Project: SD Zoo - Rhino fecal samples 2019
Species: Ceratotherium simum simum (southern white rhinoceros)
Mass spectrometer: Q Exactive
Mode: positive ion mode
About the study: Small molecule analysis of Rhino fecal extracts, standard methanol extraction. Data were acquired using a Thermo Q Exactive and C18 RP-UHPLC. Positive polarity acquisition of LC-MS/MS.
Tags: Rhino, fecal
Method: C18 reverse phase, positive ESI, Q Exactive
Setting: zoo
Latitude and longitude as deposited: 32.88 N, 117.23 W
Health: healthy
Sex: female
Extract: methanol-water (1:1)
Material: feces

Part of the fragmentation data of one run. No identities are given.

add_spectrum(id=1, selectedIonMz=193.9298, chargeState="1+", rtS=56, msms=[(58.0656,0.29),(84.9597,0.05),(107.0490,0.04),(135.0440,1.00),(170.9145,0.05),(188.9244,0.18),(193.9298,0.14)])

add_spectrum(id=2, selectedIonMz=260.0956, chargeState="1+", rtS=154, msms=[(101.0595,0.16),(112.0758,0.07),(127.0212,0.12),(260.0953,1.00)])

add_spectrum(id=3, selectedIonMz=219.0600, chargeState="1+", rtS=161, msms=[(112.0475,0.09),(156.0738,0.16),(160.0513,0.08),(172.9520,0.14),(173.0596,0.15),(174.0838,0.10),(175.0744,0.20),(201.0544,0.12),(209.0771,0.10),(219.0607,1.00)])

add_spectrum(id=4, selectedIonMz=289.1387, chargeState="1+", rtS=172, msms=[(62.9820,0.14),(90.9765,0.14),(99.9460,0.04),(107.0856,0.05),(172.1596,0.05),(220.9328,0.04),(222.1703,0.05),(271.1286,0.05),(278.0509,0.05),(289.1382,1.00)])

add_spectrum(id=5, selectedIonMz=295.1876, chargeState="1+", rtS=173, msms=[(64.8918,0.05),(78.0481,0.06),(79.0738,0.05),(207.0985,0.06),(252.1957,0.29),(267.1014,0.08),(277.0869,0.15),(295.1879,1.00)])

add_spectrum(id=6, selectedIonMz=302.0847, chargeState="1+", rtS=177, msms=[(107.0488,0.10),(110.1470,0.07),(123.0435,0.16),(143.0568,0.07),(161.0594,0.10),(179.8654,0.06),(207.0648,0.10),(211.0297,0.14),(247.0771,0.08),(302.0836,1.00)])

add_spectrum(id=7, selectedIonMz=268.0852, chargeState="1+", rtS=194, msms=[(107.0492,0.21),(123.0432,0.06),(145.0645,0.08),(189.0426,0.07),(209.0472,0.06),(221.0959,0.09),(227.0588,0.45),(245.0693,1.00),(249.0903,0.07),(263.0799,0.40)])

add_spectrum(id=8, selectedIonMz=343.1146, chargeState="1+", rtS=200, msms=[(63.8903,0.05),(123.0420,0.07),(137.0595,0.06),(174.9416,0.05),(177.1254,0.06),(281.1254,0.07),(325.0696,0.05),(325.1153,0.29),(343.1159,1.00)])

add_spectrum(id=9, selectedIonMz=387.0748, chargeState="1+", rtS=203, msms=[(137.0585,0.35),(165.2064,0.32),(269.8069,0.34),(325.0745,0.48),(328.3221,0.37),(343.0841,0.76),(369.0630,1.00),(387.0755,0.79)])

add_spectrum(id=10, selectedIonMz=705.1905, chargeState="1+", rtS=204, msms=[(98.1069,0.06),(129.1529,0.07),(331.0905,0.15),(355.0774,0.08),(375.0810,1.00),(376.0851,0.11),(383.7724,0.07),(405.7831,0.07),(431.5192,0.07),(495.9606,0.08)])

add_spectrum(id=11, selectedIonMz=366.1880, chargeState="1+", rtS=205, msms=[(348.1779,1.00),(349.1802,0.07),(366.1906,0.16)])

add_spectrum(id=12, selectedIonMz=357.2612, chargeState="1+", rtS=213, msms=[(83.9728,0.05),(123.0419,0.07),(203.0700,0.07),(205.0871,0.07),(209.0780,0.11),(274.8056,0.05),(281.1256,0.48),(325.1157,1.00),(326.1193,0.12),(357.2611,0.54)])
